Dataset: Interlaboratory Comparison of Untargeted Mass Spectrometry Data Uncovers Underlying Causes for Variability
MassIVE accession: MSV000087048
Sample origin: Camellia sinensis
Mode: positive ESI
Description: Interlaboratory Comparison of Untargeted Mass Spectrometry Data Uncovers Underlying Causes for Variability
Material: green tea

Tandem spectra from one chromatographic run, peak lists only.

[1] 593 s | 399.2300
57.0704 24
83.0860 20
100.0754 11
101.0979 20
156.1374 41
171.1378 25
199.0740 100
243.0740 35
283.2621 46
296.2980 28
299.1613 42
300.1418 12
311.2929 24
357.1509 55
358.1509 21
359.1430 13
359.2241 18
361.2585 11

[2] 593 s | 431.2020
57.0684 29
71.0857 33
85.1020 87
89.0589 19
141.1288 17
149.0235 66
156.1379 35
164.9319 32
210.0958 24
243.0735 94
244.0704 28
244.0821 100
284.8893 28
286.8370 16
311.2972 70
321.1431 56
332.1118 19
355.2818 50
367.2385 72
368.2404 21
393.2991 76
415.0380 16

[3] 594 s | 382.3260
91.0560 8
99.0919 20
142.9506 15
164.9303 69
203.1711 10
210.0939 7
247.2482 7
262.9049 7
266.8744 35
284.8879 58
324.3247 38
340.3597 100
341.0191 33
341.3617 36
343.1325 48
344.1382 11
355.3729 9
364.3562 53
365.2215 8
365.3557 14
366.3377 12
367.3414 10

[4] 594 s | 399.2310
57.0703 42
100.0766 11
101.0970 28
123.1219 11
151.0982 11
156.1376 68
157.0133 12
164.9290 12
171.1382 38
185.0805 16
199.0722 100
243.0748 31
283.2619 84
296.2925 35
299.1601 59
300.1431 15
311.2950 41
357.1474 70
358.1504 67
359.1409 18
359.2184 15
361.2578 17

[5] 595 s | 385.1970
105.0722 21
107.9670 32
149.0228 23
159.1034 19
164.9332 62
213.1680 18
283.2625 19
301.2149 19
302.2177 21
324.3280 100
325.3333 35
343.1282 48
343.1466 27
344.1339 50
344.2236 24
367.3349 60

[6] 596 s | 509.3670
197.0801 25
371.1635 39
385.1789 68
469.3279 100
470.3346 34
471.2543 18
471.3077 38
473.3610 17

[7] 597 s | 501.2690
142.9473 17
164.9275 12
281.0518 22
381.2977 10
385.1793 100
415.2831 10
459.2308 10
459.2802 10
459.3618 14
461.1852 12
461.3597 14
462.3559 10
463.1836 15
463.2133 10
463.3723 10
464.3476 15
487.1219 14

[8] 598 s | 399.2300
57.0706 12
83.0854 24
101.0974 33
129.0175 16
139.0018 12
143.0136 20
156.1381 28
171.1395 31
185.0821 39
199.0732 100
243.0716 16
283.2642 61
296.2895 37
297.3008 11
299.1620 68
300.1388 13
311.2942 51
357.1476 83
358.1496 63
359.1449 20
380.3518 29
381.3584 12

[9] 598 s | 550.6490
313.1808 91
371.1613 51
385.1806 100
535.4514 30

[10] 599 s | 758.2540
147.0657 5
184.0737 100
185.0780 7
221.0842 18
281.0515 62
282.0530 18
283.0512 9
295.1041 5
341.0180 15
342.0176 6
355.0705 21
356.0742 8
415.0387 12
416.0391 6
429.0894 33
430.0902 16
431.0879 8
503.1068 42
504.1097 21
505.1076 14
506.1067 4
589.4835 5

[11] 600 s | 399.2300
57.0696 12
83.0846 17
101.0990 15
156.1388 42
157.0115 11
164.9314 14
171.1385 12
185.0822 11
199.0743 70
200.0745 10
283.2639 54
284.2665 11
296.2978 13
299.1636 40
311.2944 33
312.2962 11
357.1484 100
358.1481 35
358.1655 15
359.1411 11
361.2562 11
380.3539 14

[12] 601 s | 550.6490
89.0614 90
133.0870 50
294.2791 62
313.1827 87
371.1601 55
385.1779 100
511.3289 60

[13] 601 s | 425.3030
81.0690 3
281.1357 2
301.1337 4
301.1497 4
315.1223 4
343.1302 16
365.1938 16
366.2007 3
383.2261 2
383.2425 3
384.2352 2
385.1786 100
385.2427 2
386.1820 25
387.1736 6
387.2663 2

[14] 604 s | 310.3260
83.0861 3
158.1533 4
164.9302 20
228.2322 100
229.2371 18
268.2690 4
270.2793 29
271.2839 5

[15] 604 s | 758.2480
147.0666 6
184.0738 100
185.0764 5
221.0849 21
222.0844 6
281.0518 90
282.0527 23
283.0474 12
295.1034 8
341.0183 18
342.0182 5
355.0698 27
356.0706 10
357.0678 5
415.0382 15
416.0340 5
429.0892 42
430.0909 17
431.0893 11
503.1072 52
504.1083 27
505.1076 18

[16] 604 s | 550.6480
313.1805 59
371.1595 74
385.1767 100

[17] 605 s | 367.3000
268.2679 46
284.2986 66
324.3205 47
326.9677 100
327.9649 45

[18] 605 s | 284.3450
88.0750 78
164.9302 88
240.2319 100
268.9788 87

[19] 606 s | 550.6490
177.1119 35
313.1839 54
357.1485 44
371.1650 34
385.1776 100

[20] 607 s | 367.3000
268.2635 70
284.2964 100

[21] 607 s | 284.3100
83.0857 64
88.0763 99
97.1024 46
102.0919 100
116.1063 45
240.2322 54

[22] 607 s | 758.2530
147.0659 9
184.0739 97
221.0849 27
222.0841 6
281.0517 100
282.0521 29
283.0483 19
295.1039 9
341.0172 23
342.0165 10
355.0708 33
356.0692 14
357.0656 6
367.2805 8
415.0372 16
416.0373 9
429.0883 53
430.0885 22
431.0858 13
503.1064 69
504.1088 33
505.1072 21

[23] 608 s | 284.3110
88.0763 100
102.0925 53
116.1083 44
240.2323 46

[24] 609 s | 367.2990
83.0854 25
86.0582 22
97.1033 20
109.1001 22
149.1350 17
164.9297 72
171.9883 31
266.9997 31
268.2623 59
284.2943 100
285.2989 33
294.0493 16
324.3285 74
325.3326 16
326.3450 21
326.9654 51
327.0725 16
328.9615 27
349.3030 20
350.3363 21
353.3142 15
355.0692 66

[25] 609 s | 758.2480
147.0670 7
184.0742 87
207.0343 6
221.0847 23
281.0518 100
282.0531 29
283.0485 15
295.1021 11
341.0168 22
342.0181 5
355.0709 30
356.0702 12
357.0665 6
415.0384 24
416.0343 8
429.0884 52
430.0905 21
431.0841 16
503.1072 58
504.1087 33
505.1073 24
506.1081 5

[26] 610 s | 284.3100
84.9463 54
88.0752 92
102.0916 96
164.9306 59
240.2309 100
268.9787 92

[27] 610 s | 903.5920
520.2426 40
575.2630 92
576.2695 39
591.2609 66
592.2606 38
593.2418 20
593.2786 19
606.2821 100
607.2628 41
607.3030 15
625.2661 33
627.2429 37
661.3013 59
662.3033 22
821.5986 40
869.5536 19
885.5555 49
886.5568 84
887.5210 36
887.5607 31
887.5939 17
888.5494 20

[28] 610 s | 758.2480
147.0662 10
184.0736 81
185.0763 6
221.0847 24
222.0840 6
281.0516 100
282.0524 30
283.0492 15
295.1040 9
341.0185 23
342.0173 8
355.0714 32
356.0710 13
357.0691 8
415.0380 18
416.0364 9
429.0886 51
430.0901 25
431.0883 11
503.1086 57
504.1076 34
505.1034 20

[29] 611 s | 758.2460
147.0656 9
184.0740 82
221.0853 26
222.0879 6
281.0520 100
282.0526 28
283.0494 14
295.1035 8
341.0183 21
342.0195 8
355.0703 31
356.0709 9
357.0677 8
415.0359 18
416.0370 8
429.0892 45
430.0894 25
431.0900 15
503.1084 59
504.1074 29
505.1054 23
506.1046 6

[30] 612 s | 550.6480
313.1808 100
371.1584 31
385.1811 87

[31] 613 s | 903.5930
520.2459 25
521.2476 13
575.2641 82
576.2709 37
591.2612 64
592.2623 26
593.2596 27
606.2850 100
607.2827 52
608.2634 12
625.2661 37
626.2720 11
627.2430 34
661.3009 42
662.3098 17
821.5912 35
870.5690 10
871.5460 14
885.5570 32
886.5548 75
887.5549 67
888.5298 11

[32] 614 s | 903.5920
520.2466 49
575.2664 100
576.2662 34
591.2556 76
592.2652 39
593.2662 21
606.2837 100
607.2434 20
607.2799 45
607.3065 16
625.2592 25
626.2667 14
627.2377 32
661.2988 55
662.3019 35
821.5956 33
869.5519 20
885.5468 46
886.5335 35
886.5658 80
887.5498 58
888.5502 17

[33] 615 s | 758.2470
147.0672 9
184.0737 64
207.0328 7
221.0843 30
222.0861 7
281.0513 100
282.0520 26
283.0492 15
295.1040 10
341.0175 23
342.0197 8
355.0705 34
356.0721 9
415.0368 23
416.0373 9
429.0883 50
430.0900 19
431.0877 14
503.1072 67
504.1072 30
505.1049 22
506.1078 6

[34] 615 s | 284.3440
240.2316 60
268.9774 100

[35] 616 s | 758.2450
147.0664 8
184.0737 67
207.0329 6
221.0856 28
222.0834 7
281.0519 100
282.0523 29
283.0471 13
295.1039 9
341.0170 25
342.0175 7
355.0699 31
356.0695 10
357.0633 6
415.0367 20
429.0883 51
430.0892 24
431.0878 12
503.1082 60
504.1081 28
505.1048 21
506.1062 7

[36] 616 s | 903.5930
515.2435 17
520.2457 34
521.2519 13
575.2665 100
576.2690 40
591.2587 74
592.2662 30
593.2764 25
606.2830 92
607.2513 13
607.2868 47
625.2631 28
627.2462 37
661.3013 53
662.3049 20
821.5814 14
821.6127 15
869.5533 13
885.5551 45
886.5592 73
887.5468 45
888.5443 16

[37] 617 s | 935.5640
839.5696 100
840.5664 30
853.4509 34
880.7495 36

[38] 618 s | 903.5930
520.2437 30
575.2661 100
576.2680 46
591.2609 53
592.2619 28
593.2360 20
593.2756 16
606.2844 92
607.2502 17
607.2861 40
608.2716 15
609.2341 15
625.2620 21
627.2531 43
661.2998 46
662.3048 22
821.5927 28
869.5535 20
885.5532 41
886.5629 76
887.5215 22
887.5651 39

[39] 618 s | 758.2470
147.0659 9
184.0735 64
221.0846 27
222.0859 5
281.0512 100
282.0523 22
283.0477 14
295.1040 8
341.0175 21
342.0178 8
355.0700 32
356.0681 11
415.0366 20
416.0384 10
429.0895 50
430.0895 24
431.0864 12
503.1084 58
504.1089 33
505.1046 21
506.1079 5
663.4638 6

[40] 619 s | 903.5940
520.2452 40
575.2633 89
576.2736 34
591.2582 57
592.2623 24
593.2664 19
606.2802 100
607.2507 25
607.2897 30
608.2590 12
625.2603 25
626.2600 13
627.2490 36
628.2519 13
661.2993 42
662.3060 26
821.5928 31
869.5524 18
885.5488 33
886.5547 81
887.5491 58
888.5540 16

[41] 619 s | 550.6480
133.0862 12
313.1809 100
314.1815 10
371.1641 14
371.8238 11
385.1858 15

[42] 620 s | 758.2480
147.0668 9
184.0742 61
207.0347 6
221.0848 26
281.0520 100
282.0521 26
283.0509 14
295.1045 8
341.0180 23
342.0213 7
355.0700 35
356.0720 10
357.0700 6
415.0371 18
416.0372 8
429.0890 53
430.0890 21
431.0869 11
503.1079 66
504.1092 33
505.1071 23
506.1057 6

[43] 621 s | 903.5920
51.9379 16
520.2451 26
521.2471 12
575.2648 100
576.2735 42
591.2588 57
592.2597 25
593.2745 19
606.2819 96
607.2500 17
607.2845 35
608.2833 15
625.2645 24
627.2439 36
628.2483 15
661.2995 57
662.3074 20
821.5930 24
869.5576 14
885.5521 41
886.5547 77
887.5602 51

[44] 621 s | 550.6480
89.0604 14
313.1801 100
345.7942 11
385.1789 27
487.0402 9

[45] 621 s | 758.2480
147.0664 11
184.0741 58
207.0329 5
221.0846 27
281.0517 100
282.0530 31
283.0500 13
295.1024 10
341.0186 26
342.0182 6
355.0685 32
356.0688 14
357.0675 7
415.0363 20
416.0362 7
429.0876 55
430.0882 21
431.0894 13
503.1078 67
504.1071 33
505.1082 27
506.1022 5

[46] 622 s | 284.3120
283.2654 1
284.2964 100
284.3357 24

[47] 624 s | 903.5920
515.2471 12
520.2421 33
521.2480 11
575.2650 100
576.2684 33
591.2578 61
592.2619 28
593.2709 15
606.2837 84
607.2522 20
607.2859 39
625.2640 18
627.2477 35
661.3049 50
662.3071 21
821.5988 17
869.5458 13
870.5536 14
885.5522 37
886.5585 74
887.5532 54
888.5497 20

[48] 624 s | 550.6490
133.0882 9
177.1129 10
313.1806 100
314.1879 11
343.1322 7
357.1483 8
385.1718 22

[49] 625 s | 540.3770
266.2924 63
371.1631 100
503.4654 71
534.9017 63

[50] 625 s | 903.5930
515.2397 12
520.2482 39
521.2486 12
575.2649 97
576.2666 39
591.2607 78
592.2624 38
593.2621 34
606.2811 100
607.2791 53
608.2803 11
625.2659 18
627.2479 28
628.2491 13
661.2993 47
662.3025 24
821.5920 26
870.5588 19
885.5509 41
886.5552 61
887.5506 52
888.5772 15

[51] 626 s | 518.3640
281.0502 100

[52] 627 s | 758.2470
147.0675 8
184.0747 47
221.0853 24
222.0875 5
281.0515 100
282.0528 26
283.0504 16
295.1030 9
341.0184 24
342.0201 7
355.0716 32
356.0721 10
357.0687 6
415.0385 22
416.0387 7
429.0892 51
430.0915 22
431.0869 15
503.1076 64
504.1096 35
505.1084 21
506.1081 6

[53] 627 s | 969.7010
969.5850 1
969.6696 100
969.7606 3

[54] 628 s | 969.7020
969.5701 1
969.6690 100
969.7618 3

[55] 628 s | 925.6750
925.5435 2
925.6422 100
925.7333 3

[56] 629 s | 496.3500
371.1598 100
401.2252 26
455.3148 40

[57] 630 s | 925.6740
925.5433 1
925.6429 100
925.7355 3

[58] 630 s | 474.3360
363.1732 100
364.1752 24
419.2389 30

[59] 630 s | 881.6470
881.5313 1
881.6172 100
881.7065 3

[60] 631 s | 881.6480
881.5215 1
881.6163 100
881.7064 3

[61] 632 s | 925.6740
839.6003 100
840.5986 62

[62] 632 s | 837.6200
837.5114 1
837.5906 100
837.6776 3

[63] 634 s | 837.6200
837.5013 1
837.5897 100
837.6763 3
